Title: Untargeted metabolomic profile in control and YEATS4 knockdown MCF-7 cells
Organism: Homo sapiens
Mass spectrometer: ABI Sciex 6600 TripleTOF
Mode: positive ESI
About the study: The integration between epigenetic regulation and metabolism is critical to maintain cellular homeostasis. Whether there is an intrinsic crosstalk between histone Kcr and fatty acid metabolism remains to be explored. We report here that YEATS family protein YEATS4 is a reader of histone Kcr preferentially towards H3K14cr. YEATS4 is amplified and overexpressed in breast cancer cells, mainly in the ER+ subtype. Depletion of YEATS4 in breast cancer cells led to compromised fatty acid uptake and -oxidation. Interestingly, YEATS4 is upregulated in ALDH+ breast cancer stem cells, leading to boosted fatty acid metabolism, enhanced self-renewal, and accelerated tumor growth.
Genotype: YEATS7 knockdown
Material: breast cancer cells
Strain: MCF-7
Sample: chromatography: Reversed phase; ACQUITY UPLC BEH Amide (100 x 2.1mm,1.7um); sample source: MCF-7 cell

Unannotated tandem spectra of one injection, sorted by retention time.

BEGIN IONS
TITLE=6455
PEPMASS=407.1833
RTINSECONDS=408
60.044 5
84.047 18
96.046 7
98.064 5
126.059 73
138.060 100
144.070 35
168.072 24
186.084 41
204.093 42
END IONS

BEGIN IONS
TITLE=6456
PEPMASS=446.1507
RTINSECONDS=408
60.048 8
84.050 12
96.048 8
126.059 79
138.060 100
144.067 20
168.072 24
186.084 40
204.091 58
386.026 12
END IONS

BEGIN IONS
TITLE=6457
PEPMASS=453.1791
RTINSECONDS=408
61.898 33
66.052 33
100.112 33
101.994 33
105.861 67
120.048 100
136.066 67
137.071 100
280.123 67
316.134 67
END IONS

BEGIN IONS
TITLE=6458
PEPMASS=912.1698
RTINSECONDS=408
188.075 50
191.033 50
193.872 50
199.968 50
201.046 50
249.311 50
506.982 100
539.919 100
565.173 100
880.532 100
END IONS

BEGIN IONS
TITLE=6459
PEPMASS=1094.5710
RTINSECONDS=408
229.793 4
230.823 4
237.206 4
242.164 4
489.948 9
601.391 9
815.638 9
874.438 9
1058.552 9
1094.573 100
END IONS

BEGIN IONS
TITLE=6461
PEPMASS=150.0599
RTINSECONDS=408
42.016 43
45.909 43
56.052 100
61.015 50
66.042 50
70.061 50
81.038 100
85.030 50
108.912 50
122.044 100
END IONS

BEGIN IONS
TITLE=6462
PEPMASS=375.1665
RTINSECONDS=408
56.901 13
70.067 100
76.873 13
84.082 13
110.041 25
127.089 25
128.050 25
155.089 38
201.130 38
203.072 25
END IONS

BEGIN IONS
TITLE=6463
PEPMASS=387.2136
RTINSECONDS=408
70.068 15
86.096 10
112.091 10
113.040 10
175.132 15
184.083 15
255.156 10
259.145 10
272.180 100
357.954 10
END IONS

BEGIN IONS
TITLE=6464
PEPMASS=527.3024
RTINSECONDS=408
122.036 25
129.105 75
134.842 25
186.131 75
204.008 50
213.135 100
315.182 50
373.081 50
412.237 75
527.310 100
END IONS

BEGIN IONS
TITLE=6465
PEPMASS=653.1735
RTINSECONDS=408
46.065 15
97.029 15
138.063 30
168.069 15
186.078 62
196.800 15
204.094 100
405.024 37
449.004 46
450.080 41
END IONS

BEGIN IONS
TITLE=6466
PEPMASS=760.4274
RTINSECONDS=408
159.190 13
187.936 6
204.094 19
281.064 13
348.079 13
620.583 13
681.879 13
726.874 13
742.381 13
760.425 100
END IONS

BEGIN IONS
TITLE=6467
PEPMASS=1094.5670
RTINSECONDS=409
136.046 3
153.976 3
155.834 3
185.918 3
191.175 3
348.084 6
505.603 6
843.407 6
874.449 6
1094.567 100
END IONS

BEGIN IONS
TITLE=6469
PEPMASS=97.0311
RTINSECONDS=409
40.028 50
41.042 43
42.036 50
43.042 43
43.963 43
49.911 43
52.031 43
53.936 43
56.051 100
69.046 50
END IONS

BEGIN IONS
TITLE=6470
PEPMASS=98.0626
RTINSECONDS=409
40.019 54
40.943 15
42.035 72
43.019 18
44.014 18
53.042 18
54.035 100
56.966 54
81.048 54
98.064 18
END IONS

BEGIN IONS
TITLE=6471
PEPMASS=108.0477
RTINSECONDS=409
41.002 21
41.955 21
53.042 25
54.033 50
78.040 50
80.054 100
81.045 100
92.048 25
96.948 25
108.049 25
END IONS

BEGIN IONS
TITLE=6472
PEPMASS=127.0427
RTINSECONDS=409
41.037 21
43.019 25
44.024 21
53.041 50
55.018 25
69.035 25
80.029 25
81.035 100
82.054 25
85.082 50
END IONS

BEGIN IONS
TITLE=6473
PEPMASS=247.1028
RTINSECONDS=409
83.039 2
84.047 9
92.027 2
112.043 2
119.040 5
136.066 100
148.068 5
149.074 3
190.079 6
229.094 3
END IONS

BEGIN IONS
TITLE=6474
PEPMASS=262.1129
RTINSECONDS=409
56.049 9
70.031 14
76.039 14
84.046 49
86.099 23
130.053 61
133.064 18
136.062 36
158.958 14
184.973 100
END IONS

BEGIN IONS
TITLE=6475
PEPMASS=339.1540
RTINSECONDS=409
46.067 15
56.047 15
60.046 15
84.047 15
86.100 15
98.061 15
136.064 100
138.065 22
144.068 29
256.104 22
END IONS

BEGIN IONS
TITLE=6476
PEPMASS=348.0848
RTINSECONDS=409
97.031 5
136.066 100
END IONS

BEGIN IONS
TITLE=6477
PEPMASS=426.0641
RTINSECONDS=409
97.030 6
119.038 1
136.067 100
END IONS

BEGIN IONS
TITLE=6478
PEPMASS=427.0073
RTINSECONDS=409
97.030 23
98.035 9
136.069 100
137.069 50
198.979 9
200.939 34
249.057 14
296.962 11
347.042 27
386.039 13
END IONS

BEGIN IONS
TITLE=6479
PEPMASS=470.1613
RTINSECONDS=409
137.064 41
179.054 41
208.065 81
226.075 41
238.087 58
256.093 41
269.068 41
274.096 41
386.108 100
434.138 52
END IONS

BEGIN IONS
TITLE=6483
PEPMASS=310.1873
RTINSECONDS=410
70.068 100
76.023 21
78.019 31
84.045 23
98.066 16
98.986 39
116.073 26
126.057 23
164.025 12
213.129 85
END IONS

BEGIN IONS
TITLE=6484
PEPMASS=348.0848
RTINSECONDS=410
97.032 4
136.066 100
END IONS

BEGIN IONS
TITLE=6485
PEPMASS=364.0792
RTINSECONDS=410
97.029 2
119.038 2
136.066 100
END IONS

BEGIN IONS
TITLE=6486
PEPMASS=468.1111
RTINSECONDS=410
84.961 4
97.033 9
128.090 4
136.063 100
184.053 4
232.059 4
347.744 9
348.090 17
374.339 9
386.026 9
END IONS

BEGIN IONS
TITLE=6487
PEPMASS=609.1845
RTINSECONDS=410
138.060 11
139.062 9
144.069 16
145.074 9
168.069 9
186.080 51
187.086 34
204.093 100
205.098 69
591.175 14
END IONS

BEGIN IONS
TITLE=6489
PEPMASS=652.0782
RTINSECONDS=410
249.053 7
274.096 7
275.105 7
296.968 7
328.028 7
329.029 10
336.961 7
427.006 100
448.990 83
652.083 17
END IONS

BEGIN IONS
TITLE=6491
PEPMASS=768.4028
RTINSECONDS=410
136.066 24
232.091 17
250.103 1
348.085 2
428.055 100
444.110 4
524.082 65
542.090 35
664.154 5
768.407 4
END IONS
